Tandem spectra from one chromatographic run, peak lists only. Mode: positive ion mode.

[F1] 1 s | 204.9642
# mz	Rel. Int.
84.9598	26
121.1010	8
163.0035	24
164.0410	11
172.9449	9
172.9857	7
175.0007	10
176.9798	12
177.9556	14
186.9994	12
190.9561	8
190.9958	100
191.9711	7
192.9647	11

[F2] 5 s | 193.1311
# mz	Rel. Int.
84.9596	50
100.9909	35
132.9720	65
135.0446	83
146.9680	45
146.9966	35
147.9663	30
160.9641	30
164.9803	73
165.0088	74
174.9910	37
178.9590	100
179.9574	28
183.0179	27

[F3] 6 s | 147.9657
# mz	Rel. Int.
84.9597	100
88.0760	2
88.9522	2
93.0126	2
97.0078	6
102.9700	18
103.9399	2
106.9920	5
111.0231	16
120.9804	6
121.0268	9
121.9500	2
125.0019	10
139.0180	4

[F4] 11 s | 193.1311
# mz	Rel. Int.
84.9593	69
90.9475	34
100.9912	39
118.9425	32
132.9727	58
135.0438	96
146.9680	54
146.9965	32
160.9642	40
164.9798	84
165.0086	83
174.9914	39
178.9586	100
183.0181	45

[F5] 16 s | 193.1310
# mz	Rel. Int.
84.9596	72
90.9474	39
100.9902	36
132.9696	42
135.0437	100
136.9524	31
146.9674	50
146.9958	35
160.9631	37
164.9796	74
165.0091	76
178.9587	77
183.0172	37
193.1274	62

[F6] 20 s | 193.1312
# mz	Rel. Int.
84.9596	66
100.9908	27
116.9751	33
118.9427	28
132.9719	67
135.0441	100
146.9674	55
146.9966	44
150.9793	31
164.9806	82
165.0081	90
174.9906	37
178.9527	95
183.0179	36

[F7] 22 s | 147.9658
# mz	Rel. Int.
84.9596	100
88.9533	2
97.0073	6
102.9701	16
103.9391	3
106.9918	4
111.0233	13
120.0454	2
120.9802	4
121.0274	9
121.9495	2
125.0021	10
130.0293	3
139.0186	3

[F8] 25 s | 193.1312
# mz	Rel. Int.
84.9597	79
90.9476	33
100.9912	32
116.9745	39
132.9727	62
135.0441	100
146.9678	43
146.9964	44
160.9644	43
164.9794	89
165.0088	92
174.9897	35
178.9595	88
193.1280	67

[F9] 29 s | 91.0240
# mz	Rel. Int.
58.9987	5
72.9370	100
77.0084	7

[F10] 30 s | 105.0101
# mz	Rel. Int.
68.9822	100
69.9831	7
86.9927	72
87.9937	4

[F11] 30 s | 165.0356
# mz	Rel. Int.
68.9821	32
86.9926	40
90.9477	14
101.0085	34
104.9633	20
105.0032	28
114.9875	28
118.9428	17
119.0181	97
129.0162	18
132.9980	100
137.0284	14
147.0264	61
151.0086	46

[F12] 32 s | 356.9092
# mz	Rel. Int.
90.9765	100
106.9505	1
220.9341	93
221.9374	2
288.9213	50

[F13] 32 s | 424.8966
# mz	Rel. Int.
90.9766	98
106.9505	2
158.9644	3
220.9343	100
221.9382	2
288.9213	71
289.9254	1

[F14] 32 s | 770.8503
# mz	Rel. Int.
90.9766	40
158.9640	47
226.9512	100
227.9544	2
294.9396	5
362.9272	27
430.9142	18
498.9025	2

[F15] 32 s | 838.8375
# mz	Rel. Int.
90.9766	37
158.9640	46
226.9512	100
227.9549	2
294.9393	7
362.9270	32
363.9339	1
430.9138	33
431.9172	1
498.9018	6
566.8878	2

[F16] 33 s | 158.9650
# mz	Rel. Int.
90.9766	100
91.9800	86
92.9809	16
98.9598	1

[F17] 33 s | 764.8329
# mz	Rel. Int.
80.9478	7
90.9766	80
158.9639	66
216.9225	24
218.9193	4
220.9341	16
226.9512	100
288.9209	38
352.8965	11
356.9067	6
362.9257	15
420.8860	12
424.8961	15
430.9153	10

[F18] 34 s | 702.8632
# mz	Rel. Int.
80.9477	58
82.9442	18
90.9767	77
96.9218	17
158.9640	56
206.8934	17
216.9220	51
218.9194	15
226.9512	100
244.8702	46
246.8669	23
304.8261	18
312.8560	27
362.9264	16

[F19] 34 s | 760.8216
# mz	Rel. Int.
80.9478	100
82.9449	23
90.9765	68
96.9217	38
98.9188	26
158.9643	43
206.8937	36
216.9224	81
226.9513	60
244.8704	55
256.8199	25
302.8280	24
304.8262	21
312.8570	26

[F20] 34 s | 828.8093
# mz	Rel. Int.
80.9478	100
82.9448	25
90.9765	34
96.9217	44
98.9189	19
196.8650	29
198.8616	19
206.8936	40
216.9222	62
244.8704	22
254.8234	29
256.8206	29
264.8523	20
382.7656	19

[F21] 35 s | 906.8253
# mz	Rel. Int.
80.9480	5
82.9449	3
96.9214	6
198.8624	2
256.8205	3
258.8174	3
261.0876	21
262.0921	2
277.0581	3
283.0695	100
284.0719	9
285.0673	6
299.0433	18
341.0266	2

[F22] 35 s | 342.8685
# mz	Rel. Int.
164.9300	15
169.9857	2
186.9119	4
244.8677	1
246.8666	2
283.0697	100
285.0671	17
288.8596	5
306.8720	2

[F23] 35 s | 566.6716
# mz	Rel. Int.
96.9216	9
98.9187	5
164.9303	17
186.9120	22
204.9208	3
261.0869	14
283.0695	92
284.0717	9
288.8598	100
299.0426	28
306.8696	33
446.9934	5
543.1437	4
548.9395	32

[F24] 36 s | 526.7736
# mz	Rel. Int.
98.8850	3
164.9301	29
207.9690	5
239.1050	16
261.0876	31
262.0886	3
266.8765	20
283.0697	100
284.0699	13
285.0656	10
288.8594	9
299.0426	6
406.9964	6
508.9553	14

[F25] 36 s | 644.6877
# mz	Rel. Int.
164.9297	21
261.0877	21
266.8774	6
283.0692	100
284.0717	23
285.0680	18
288.8592	5
299.0451	4
430.8012	3
527.9618	4
528.9531	5
543.1392	4
545.9709	6
546.9657	7

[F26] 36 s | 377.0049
# mz	Rel. Int.
60.9068	1
80.9478	27
164.9292	8
180.9024	1
196.8657	6
211.8826	1
222.8864	2
261.0879	69
262.0913	2
282.9963	3
283.0695	100
284.0767	4
341.0267	10

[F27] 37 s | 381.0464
# mz	Rel. Int.
80.9474	1
82.9450	2
142.9474	3
164.9299	47
200.9049	1
203.0526	3
261.0876	23
283.0695	100
284.0714	4
288.8622	1

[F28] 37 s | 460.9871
# mz	Rel. Int.
164.9301	24
164.9622	1
244.8714	1
283.0695	100
284.0718	6
285.0682	2
288.8588	2
306.8709	1
341.9282	1
403.0348	1
425.0093	16

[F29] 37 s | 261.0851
# mz	Rel. Int.
80.9479	9
82.9449	23
86.0316	3
98.9841	15
124.9379	2
142.9483	17
146.0536	2
157.1340	3
158.1371	10
164.9299	100
174.0214	2
175.0219	2
203.0523	2
244.8959	11

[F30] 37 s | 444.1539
# mz	Rel. Int.
82.9445	9
142.9469	5
146.9816	30
158.9970	11
164.9288	28
180.9031	6
184.0737	16
206.0551	100
207.0589	5
219.0180	15
261.0878	5
262.9001	5
279.0422	5
283.0695	7

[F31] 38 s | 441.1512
# mz	Rel. Int.
80.9478	72
104.1069	3
142.9480	6
164.9297	45
180.8999	8
203.0526	2
222.8884	18
224.8853	17
261.0162	4
261.0873	100
262.0908	4
283.0698	3
288.8582	4
304.8340	3

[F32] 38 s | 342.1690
# mz	Rel. Int.
104.0704	12
164.9297	100
186.9117	22
204.9230	4
239.1057	71
240.1080	4
246.8660	6
266.8758	8
283.0696	45
284.0721	25
284.8878	9
285.0645	7
288.8595	51
306.8675	42

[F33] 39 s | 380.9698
# mz	Rel. Int.
80.9477	6
82.9448	8
142.9478	5
164.9297	100
180.9032	1
200.8587	3
200.9059	3
203.0519	6
261.0872	18
283.0692	34
288.8589	1
304.8374	2
306.8713	2
322.8394	2

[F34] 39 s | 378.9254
# mz	Rel. Int.
80.9478	100
82.9448	50
164.9301	26
186.9128	4
198.8619	34
244.8698	3
261.0880	31
283.0694	52
284.8894	3
285.0652	5
288.8591	11
306.8704	10
319.1000	3
343.0225	3

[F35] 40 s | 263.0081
# mz	Rel. Int.
80.9474	2
82.9448	32
124.9385	2
142.9485	15
157.1342	2
164.9280	100
203.0498	2
226.8889	1
244.8963	8

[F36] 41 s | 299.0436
# mz	Rel. Int.
125.9352	1
136.0614	1
152.9586	2
164.9251	5
164.9977	1
180.9016	24
182.9000	3
238.8545	1
240.8514	2
240.9057	2
255.0385	12
256.8640	4
258.8622	2
299.0435	100

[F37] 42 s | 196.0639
# mz	Rel. Int.
80.9478	100
98.0957	3
98.9841	14
100.0755	1
105.9345	2
123.9448	2
138.9062	1
149.9601	4
163.9391	1
167.9709	2
181.9509	1
196.0624	21

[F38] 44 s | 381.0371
# mz	Rel. Int.
80.9480	11
82.9449	7
142.9482	3
164.9300	51
180.9010	3
261.0878	68
262.0901	3
283.0697	100
284.0730	5
288.8610	3
304.8336	3
306.8693	4
322.8312	6
323.0181	7

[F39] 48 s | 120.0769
# mz	Rel. Int.
58.0652	2
61.0397	9
71.9520	1
74.0597	1
84.9596	100
97.0075	2
102.0912	7
102.9701	16
111.0232	4

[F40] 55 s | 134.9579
# mz	Rel. Int.
54.0895	4
67.5293	4
84.9596	100
102.9696	7

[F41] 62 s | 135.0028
# mz	Rel. Int.
84.9597	100
86.0970	5
87.0999	16
102.9700	7

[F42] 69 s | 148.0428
# mz	Rel. Int.
77.0790	2
78.9975	4
84.0446	5
84.9596	100
93.0127	2
97.0082	8
102.9697	17
106.9924	7
111.0233	18
120.9804	7
121.0277	12
125.0032	16
139.0192	5
148.0393	36

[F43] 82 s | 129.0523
# mz	Rel. Int.
84.0444	100
129.0519	12

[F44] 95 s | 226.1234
# mz	Rel. Int.
90.9764	15
134.0899	19
135.0957	10
136.0688	9
161.1019	8
162.0845	31
162.1098	4
163.0897	15
179.1116	52
180.1179	100
199.0084	6
208.9585	8
212.9617	11
226.1228	33

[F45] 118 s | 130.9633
# mz	Rel. Int.
84.9596	24
86.0963	100
88.0754	1
88.9526	1
102.9698	5
116.9656	2
120.9800	2

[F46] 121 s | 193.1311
# mz	Rel. Int.
84.9596	64
100.9903	29
132.9722	44
135.0441	100
136.9533	20
146.9678	34
146.9959	38
160.9631	34
164.9795	69
165.0091	71
174.9901	39
178.9524	64
183.0169	34
193.1276	32

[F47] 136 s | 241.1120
# mz	Rel. Int.
74.0238	3
84.9599	3
150.0849	100
151.0891	3
183.8752	2
183.9111	14
194.9425	2
201.9221	8
208.9576	2
219.9348	3
226.9701	2
227.9383	6
229.9180	2
241.1086	9

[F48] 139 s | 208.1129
# mz	Rel. Int.
84.9599	4
134.0887	2
135.0963	8
160.9380	1
161.1011	5
162.1075	55
162.9656	1
163.0007	1
163.1100	3
178.9482	3
189.0957	2
190.9494	5
190.9956	5
208.1124	100

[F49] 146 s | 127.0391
# mz	Rel. Int.
57.0452	3
80.9927	5
81.0331	3
81.0698	4
82.0640	4
90.9027	3
95.0080	7
97.0071	4
99.0034	27
100.0756	3
109.0279	7
111.0229	4
113.0189	100
127.0357	70

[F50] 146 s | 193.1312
# mz	Rel. Int.
58.0652	20
84.9595	38
116.9754	30
132.9722	55
135.0441	100
146.9680	28
146.9960	26
150.9780	20
160.9665	32
164.9805	48
165.0085	44
174.9907	22
178.9593	53
183.0176	22

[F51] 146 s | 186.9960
# mz	Rel. Int.
72.0806	19
82.9419	17
84.9598	11
118.9630	31
130.9821	8
132.9787	13
133.9499	13
144.9978	11
146.9945	32
156.9784	17
161.9813	21
170.9618	8
170.9904	29
174.9892	100

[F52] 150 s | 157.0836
# mz	Rel. Int.
84.9595	60
88.9524	88
91.9402	18
92.9480	13
102.9705	17
106.9628	15
112.9660	24
114.9709	18
128.9860	35
129.9856	21
138.9538	14
143.0018	23
144.0013	16
157.0825	100

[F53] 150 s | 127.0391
# mz	Rel. Int.
57.0452	2
81.0693	3
82.0648	5
95.0081	4
97.0074	4
99.0034	21
100.0747	3
109.0280	6
111.0238	5
113.0189	100
127.0354	60

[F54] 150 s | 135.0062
# mz	Rel. Int.
71.9519	1
84.9597	100
88.9527	2
91.0546	1
97.0080	2
102.9702	17
106.9636	1
120.9810	5

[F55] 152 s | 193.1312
# mz	Rel. Int.
84.9595	34
116.9758	27
132.9719	54
135.0441	100
146.9677	25
146.9958	20
147.9658	16
150.9783	16
160.9672	22
164.9803	38
165.0079	30
178.9601	31
178.9723	29
193.1284	23

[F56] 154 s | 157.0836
# mz	Rel. Int.
84.9596	63
88.9524	100
91.9403	16
92.9484	16
102.9702	22
106.9633	22
112.9658	22
114.9707	26
120.9802	14
128.9864	41
129.9850	23
143.0016	28
144.0016	18
157.0801	26

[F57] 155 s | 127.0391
# mz	Rel. Int.
54.0025	2
57.0453	2
78.9853	2
80.9930	3
81.0701	3
82.0653	5
95.0085	6
97.0075	5
99.0033	25
109.0281	8
111.0231	6
113.0188	100

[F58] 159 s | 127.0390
# mz	Rel. Int.
57.0455	2
79.0127	2
80.9924	3
81.0696	3
82.0648	5
95.0088	6
97.0068	2
99.0035	23
109.0285	6
111.0231	6
113.0190	100
127.0351	60

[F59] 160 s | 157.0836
# mz	Rel. Int.
84.9597	52
88.9526	100
91.9403	12
92.9489	13
102.9704	18
106.9634	18
112.9656	24
114.9704	21
115.9701	14
120.9813	9
128.9866	34
129.9860	19
143.0019	24
144.0013	18

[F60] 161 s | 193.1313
# mz	Rel. Int.
58.0655	16
84.9591	17
116.9757	25
132.9717	40
135.0440	100
146.9677	16
146.9960	13
147.9661	13
150.9820	13
160.9658	26
164.9811	24
165.0070	20
178.9731	23
193.1300	15

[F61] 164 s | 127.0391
# mz	Rel. Int.
57.0448	3
80.9920	5
81.0697	4
82.0648	5
83.0859	2
84.0440	7
95.0083	6
97.0077	4
99.0032	23
100.0750	3
109.0279	4
111.0228	6
113.0188	100
125.0398	2

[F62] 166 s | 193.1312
# mz	Rel. Int.
58.0652	16
84.9599	20
105.9578	10
116.9754	27
132.9717	39
135.0439	100
146.9685	14
147.9658	11
150.9822	12
160.9661	25
164.9800	21
165.0070	14
178.9788	23
193.1287	14

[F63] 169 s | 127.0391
# mz	Rel. Int.
57.0444	2
80.9924	3
81.0330	2
81.0695	3
82.0642	3
95.0075	7
97.0069	3
99.0033	20
109.0276	3
109.0633	2
110.0226	2
111.0219	5
113.0187	100
127.0351	51

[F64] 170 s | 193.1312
# mz	Rel. Int.
58.0653	17
84.9595	17
116.9761	21
132.9713	45
135.0439	100
146.9683	14
147.9662	13
148.9653	12
150.9810	16
160.9659	22
164.9798	22
165.0061	17
178.9734	28
193.1309	15

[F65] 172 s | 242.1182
# mz	Rel. Int.
84.9598	11
150.0852	100
151.0912	45
162.1066	18
183.9119	90
196.9196	17
197.0295	8
201.9224	56
203.9386	16
208.1124	38
214.9310	15
219.9333	20
227.9375	45
229.9165	14

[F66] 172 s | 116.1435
# mz	Rel. Int.
56.9649	2
70.0648	3
71.9518	3
74.0962	4
84.9596	100
88.0757	3
102.9702	18
116.1432	12

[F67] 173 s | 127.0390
# mz	Rel. Int.
80.9928	3
81.0328	2
81.0696	2
82.0648	2
95.0074	5
97.0080	3
99.0029	20
109.0274	5
111.0222	6
113.0188	100
113.0458	2
127.0352	52

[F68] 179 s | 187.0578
# mz	Rel. Int.
80.9450	25
98.9556	7
116.9660	39
130.9816	14
131.9532	14
144.9609	10
144.9976	33
146.9768	7
154.9830	15
159.9847	20
172.9551	5
172.9921	100
173.9937	6
187.0569	41

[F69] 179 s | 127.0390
# mz	Rel. Int.
57.0443	2
80.9917	3
81.0697	2
82.0646	3
82.0747	1
95.0078	6
97.0064	5
99.0033	23
109.0272	5
111.0225	4
113.0188	100
125.0384	2

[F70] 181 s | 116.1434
# mz	Rel. Int.
56.9652	2
70.0653	2
71.9519	3
74.0964	4
84.9597	100
88.0755	2
102.9702	17
116.1434	13

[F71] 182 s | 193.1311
# mz	Rel. Int.
84.9596	27
90.9474	21
116.9764	35
132.9732	55
135.0438	100
146.9677	24
147.9659	18
148.9643	21
150.9812	23
160.9650	40
164.9800	33
165.0079	20
178.9721	46
193.1313	23

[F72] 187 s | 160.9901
# mz	Rel. Int.
84.9598	14
92.9494	20
96.9374	26
98.9595	18
114.9481	19
116.9651	20
118.9646	20
130.9816	15
132.9552	24
132.9802	33
144.9985	14
146.9734	14
146.9947	100
159.0137	100

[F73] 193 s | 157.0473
# mz	Rel. Int.
84.9596	26
88.9525	100
92.9002	11
92.9492	11
102.9701	11
106.9630	17
112.9662	12
114.9708	14
128.9865	20
129.9857	12
142.9374	14
143.0012	16
144.0022	9
157.0468	14

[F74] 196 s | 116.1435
# mz	Rel. Int.
56.9649	2
70.0653	2
71.9520	3
74.0964	4
84.9596	100
88.0756	2
102.9701	18
116.1434	12

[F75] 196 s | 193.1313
# mz	Rel. Int.
72.9372	20
84.9594	19
90.9474	28
116.9774	39
132.9700	62
135.0439	100
146.9683	28
147.9661	24
148.9657	22
150.9749	24
160.9646	46
164.9799	35
178.9677	54
193.1321	19

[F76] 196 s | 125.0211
# mz	Rel. Int.
88.9524	44
92.9010	4
92.9492	4
93.0134	14
97.0078	17
97.0647	5
106.9632	8
111.0231	100

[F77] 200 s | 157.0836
# mz	Rel. Int.
84.9597	24
88.9525	100
92.9001	12
92.9495	11
102.9699	8
106.9631	17
112.9658	13
114.9708	13
115.9701	7
128.9863	22
129.9859	16
142.9374	13
143.0016	16
144.0015	10

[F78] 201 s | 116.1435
# mz	Rel. Int.
56.9650	2
70.0652	2
71.9520	3
74.0963	3
84.9597	100
88.0755	2
102.9702	17
116.1434	11

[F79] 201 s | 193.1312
# mz	Rel. Int.
72.9370	28
90.9476	33
116.9775	50
132.9592	57
132.9701	84
135.0436	100
146.9688	28
147.9648	36
148.9646	31
150.9706	45
160.9627	57
164.9801	50
178.9716	83
193.1325	33

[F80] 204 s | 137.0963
# mz	Rel. Int.
56.9420	5
72.9374	11
74.9529	10
84.9597	6
86.9549	8
90.9477	31
104.9639	13
108.9589	5
118.9432	9
120.0430	5
121.9731	5
122.0734	5
122.9735	8
137.0952	100

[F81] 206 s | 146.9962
# mz	Rel. Int.
78.9972	1
84.9597	100
88.9529	2
93.0132	1
97.0079	5
102.9700	19
105.9351	2
106.9919	4
111.0232	13
120.9806	5
121.0074	2
121.0266	6
125.0025	9
139.0183	4

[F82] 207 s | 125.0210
# mz	Rel. Int.
78.9969	5
88.9523	37
93.0130	8
97.0077	23
97.0641	6
106.9626	8
111.0233	100

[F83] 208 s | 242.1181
# mz	Rel. Int.
84.9593	10
141.1066	10
179.0866	9
183.9119	100
196.9193	17
197.0963	10
200.9191	11
201.9224	59
203.9368	12
213.9237	9
214.9318	14
219.9343	21
227.9378	47
229.9156	13

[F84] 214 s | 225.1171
# mz	Rel. Int.
84.9596	9
134.0905	11
136.0695	4
161.1025	6
162.0843	22
179.1113	100
179.1474	3
180.1180	4
194.9609	7
208.0914	4
210.9522	10
225.1170	44

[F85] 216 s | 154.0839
# mz	Rel. Int.
71.9519	6
84.9596	37
85.9630	27
86.9540	9
90.9031	12
90.9477	12
99.0033	10
102.9703	7
104.9629	6
108.9587	8
113.0188	100
123.0026	8
140.9400	13
141.0131	55

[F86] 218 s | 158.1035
# mz	Rel. Int.
96.9375	5
100.0756	100
101.0787	3
114.9479	3
114.9640	3
115.0141	3
116.9660	5
130.9818	4
131.9820	5
132.9576	6
132.9788	4
145.9976	6
146.9729	3
146.9950	12

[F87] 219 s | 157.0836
# mz	Rel. Int.
84.9597	20
88.9526	91
92.9004	9
92.9495	15
102.9697	8
106.9635	16
112.9657	10
114.9714	10
128.9864	19
129.9859	9
142.9368	9
143.0005	15
144.0013	10
157.0822	100

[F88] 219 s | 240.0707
# mz	Rel. Int.
66.8971	3
108.9580	3
128.9868	3
130.9826	5
159.0136	53
181.9184	8
199.9279	6
208.0450	10
226.0559	10
240.0691	100

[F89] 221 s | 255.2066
# mz	Rel. Int.
58.0655	8
84.9598	16
182.1187	13
183.9126	16
196.9199	13
201.9242	6
203.9389	5
214.9279	9
222.9739	7
240.9320	17
241.9265	16
255.2058	100

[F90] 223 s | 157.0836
# mz	Rel. Int.
84.9596	19
88.9525	100
92.9000	8
92.9496	15
102.9707	7
106.9633	20
112.9659	13
114.9706	13
124.9741	7
128.9862	21
129.9857	12
142.9382	9
143.0011	14
144.0017	10

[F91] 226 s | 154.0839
# mz	Rel. Int.
71.9518	7
84.9596	36
85.9630	28
86.9540	9
90.9033	13
90.9475	11
99.0033	11
102.9700	7
108.9587	6
113.0188	100
123.0029	8
140.9400	12
141.0132	58
154.0851	6

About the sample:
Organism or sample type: Mus musculus
Acquired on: Q Exactive HF
Study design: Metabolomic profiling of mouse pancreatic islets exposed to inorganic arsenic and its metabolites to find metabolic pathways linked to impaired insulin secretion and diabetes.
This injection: material: pancreatic islets
Dataset: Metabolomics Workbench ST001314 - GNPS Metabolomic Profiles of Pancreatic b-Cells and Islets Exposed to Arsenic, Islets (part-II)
